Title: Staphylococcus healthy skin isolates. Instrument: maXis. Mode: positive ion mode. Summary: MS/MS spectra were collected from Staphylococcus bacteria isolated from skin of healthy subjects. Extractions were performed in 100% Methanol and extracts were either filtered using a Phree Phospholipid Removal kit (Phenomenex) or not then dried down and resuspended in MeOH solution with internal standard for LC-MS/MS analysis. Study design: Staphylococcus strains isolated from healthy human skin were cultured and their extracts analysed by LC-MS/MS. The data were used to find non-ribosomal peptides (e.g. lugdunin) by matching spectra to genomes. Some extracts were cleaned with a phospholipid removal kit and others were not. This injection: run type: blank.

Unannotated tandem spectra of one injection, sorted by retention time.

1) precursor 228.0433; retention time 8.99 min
#m/z, Relative intensity %
228.0462, 100
157.0603, 7
172.8003, 3

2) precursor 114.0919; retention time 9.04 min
#m/z, Relative intensity %
114.0920, 100
113.0746, 13
114.1416, 4
114.2564, 3

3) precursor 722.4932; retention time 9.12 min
#m/z, Relative intensity %
663.4586, 100
664.4550, 63
495.2638, 42
551.3283, 41
685.4238, 25
607.4057, 23
439.2023, 23
496.2635, 19
608.3883, 16
552.3280, 15
327.0834, 15
665.4681, 12
383.1426, 11
307.0972, 10

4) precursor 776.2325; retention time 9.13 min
#m/z, Relative intensity %
355.0711, 100
371.1091, 67
445.1227, 67
299.0567, 66
357.0722, 61
372.1035, 56
285.0063, 52
356.0797, 39
268.9848, 38
225.0446, 34
359.0310, 34
429.0991, 30
373.0952, 27
447.1125, 26

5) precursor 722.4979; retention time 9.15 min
#m/z, Relative intensity %
663.4606, 100
495.2579, 53
551.3340, 39
439.2078, 39
496.2592, 27
664.4686, 24
608.3862, 24
383.1405, 23
607.3661, 20
497.2636, 20
607.3980, 19
552.3491, 19
552.3279, 18
327.0760, 17

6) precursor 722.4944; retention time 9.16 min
#m/z, Relative intensity %
663.4537, 100
495.2720, 70
664.4559, 64
439.2066, 35
551.3414, 27
607.3817, 26
551.2705, 19
552.3420, 16
383.1437, 15
369.3531, 12
440.0716, 12
203.0848, 11
665.4760, 11
440.2063, 11

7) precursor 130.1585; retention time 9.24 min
#m/z, Relative intensity %
130.1565, 100
121.9630, 23
103.9524, 19
121.9451, 4
122.0845, 3

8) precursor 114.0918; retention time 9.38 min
#m/z, Relative intensity %
114.0909, 100
114.0342, 14

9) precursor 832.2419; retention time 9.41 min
#m/z, Relative intensity %
355.0715, 100
359.0300, 80
299.0603, 69
241.0937, 48
239.0975, 44
285.0085, 43
356.0668, 31
373.0772, 31
503.1391, 27
470.3948, 26
415.0413, 25
225.0373, 23
578.1309, 23
429.0977, 23

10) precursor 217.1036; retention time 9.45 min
#m/z, Relative intensity %
217.1045, 100
198.1281, 16
171.9400, 14
120.9844, 8
153.9305, 6

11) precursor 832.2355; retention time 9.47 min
#m/z, Relative intensity %
355.0722, 100
299.0659, 75
356.0741, 42
415.0327, 32
373.0838, 23
285.0127, 22
429.1006, 21
239.1063, 20
375.0848, 17
325.1080, 15
150.0548, 15
430.0829, 14
215.1589, 14
229.0003, 14

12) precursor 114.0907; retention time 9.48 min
#m/z, Relative intensity %
114.0911, 100
113.0623, 11
113.0515, 10
114.3620, 3

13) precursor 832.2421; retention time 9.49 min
#m/z, Relative intensity %
832.2344, 100
299.0663, 95
239.0996, 69
239.0857, 63
355.0707, 57
355.0130, 53
359.0351, 47
285.0023, 43
300.0591, 40
358.0583, 39
415.0065, 38
373.0736, 36
341.0248, 33
415.0740, 31

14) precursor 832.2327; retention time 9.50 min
#m/z, Relative intensity %
355.0702, 100
299.0587, 97
356.0702, 55
239.0956, 51
300.0552, 35
266.9931, 34
521.1172, 32
166.0884, 30
320.2117, 25
415.0484, 25
285.0061, 24
285.0336, 24
431.0861, 24
324.9975, 23

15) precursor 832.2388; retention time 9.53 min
#m/z, Relative intensity %
355.0744, 100
239.0973, 77
285.0065, 69
299.0676, 68
301.0468, 44
356.0689, 44
300.0639, 43
281.0519, 43
207.0335, 35
299.0420, 33
344.9854, 32
221.0863, 30
503.0785, 29
415.0454, 27

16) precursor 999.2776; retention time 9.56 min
#m/z, Relative intensity %
355.0669, 100
371.0981, 92
299.0601, 75
445.1166, 52
429.0846, 49
356.0664, 36
285.0089, 33
359.0275, 33
373.0928, 28
372.1015, 27
223.0628, 25
430.0898, 23
446.1145, 23
357.0601, 22

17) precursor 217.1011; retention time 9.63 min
#m/z, Relative intensity %
217.1043, 100
134.9382, 34
158.1511, 34
176.9494, 23

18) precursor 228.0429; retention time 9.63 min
#m/z, Relative intensity %
125.0969, 100
137.9217, 41
121.9638, 28
205.2411, 21

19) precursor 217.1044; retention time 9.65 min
#m/z, Relative intensity %
217.1070, 100
215.1198, 23
193.9731, 16
151.9392, 13
194.0258, 13
156.9254, 12

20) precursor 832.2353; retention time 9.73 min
#m/z, Relative intensity %
832.2358, 100
355.0697, 86
285.0128, 47
299.0587, 46
357.0523, 42
239.0892, 33
356.0760, 32
301.0627, 31
344.9151, 31
360.0320, 31
344.9636, 30
300.0598, 29
415.0369, 28
503.0998, 27

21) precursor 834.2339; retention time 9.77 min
#m/z, Relative intensity %
299.0657, 100
355.0611, 71
832.2398, 60
300.0625, 50
359.0385, 43
239.0893, 39
834.2408, 39
285.0107, 36
356.0762, 36
225.0398, 34
167.0538, 33
282.0604, 32
357.0688, 32
342.9949, 31

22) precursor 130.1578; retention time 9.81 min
#m/z, Relative intensity %
130.1564, 100
121.9649, 41
86.0949, 10

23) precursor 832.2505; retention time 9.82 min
#m/z, Relative intensity %
355.0646, 100
299.0668, 61
832.2391, 55
239.0974, 32
301.0669, 18
359.0251, 18
356.0636, 18
225.0475, 16
357.0526, 14
266.9971, 14
400.9750, 14
285.0134, 13
503.1052, 12
415.0404, 12

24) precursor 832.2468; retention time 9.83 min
#m/z, Relative intensity %
832.2483, 100
355.0743, 76
299.0672, 52
239.0983, 41
225.0478, 29
356.0771, 22
429.0951, 22
357.0679, 19
300.0620, 18
373.0859, 16
295.1088, 16
577.1278, 14
285.0114, 14
358.0719, 14

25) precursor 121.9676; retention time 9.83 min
#m/z, Relative intensity %
121.9695, 100
103.9576, 16
120.3137, 13

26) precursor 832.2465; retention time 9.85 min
#m/z, Relative intensity %
299.0604, 100
355.0715, 82
832.2498, 70
356.0741, 42
357.0676, 40
239.0938, 40
359.0372, 32
344.9771, 29
430.0835, 28
301.0652, 24
167.0546, 24
285.0096, 24
361.0257, 22
418.9855, 22

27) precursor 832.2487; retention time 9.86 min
#m/z, Relative intensity %
299.0627, 100
355.0686, 96
359.0272, 61
300.0647, 53
225.0467, 45
357.0719, 39
239.0974, 36
281.0571, 32
285.0113, 32
356.0675, 25
447.0992, 25
415.0209, 24
301.0635, 23
584.9360, 22

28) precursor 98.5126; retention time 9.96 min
#m/z, Relative intensity %
87.0056, 100
77.9928, 72
96.0127, 66
90.9467, 63
97.0078, 52
88.9549, 49
87.9763, 11

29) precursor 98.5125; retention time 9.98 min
#m/z, Relative intensity %
90.9473, 100
88.0060, 54
87.0031, 48
97.0116, 48
79.9987, 45
96.0141, 37
89.9605, 33

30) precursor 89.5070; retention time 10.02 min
#m/z, Relative intensity %
87.0050, 100
88.0031, 8
86.5031, 6
87.4952, 6
81.9354, 3
77.5004, 2
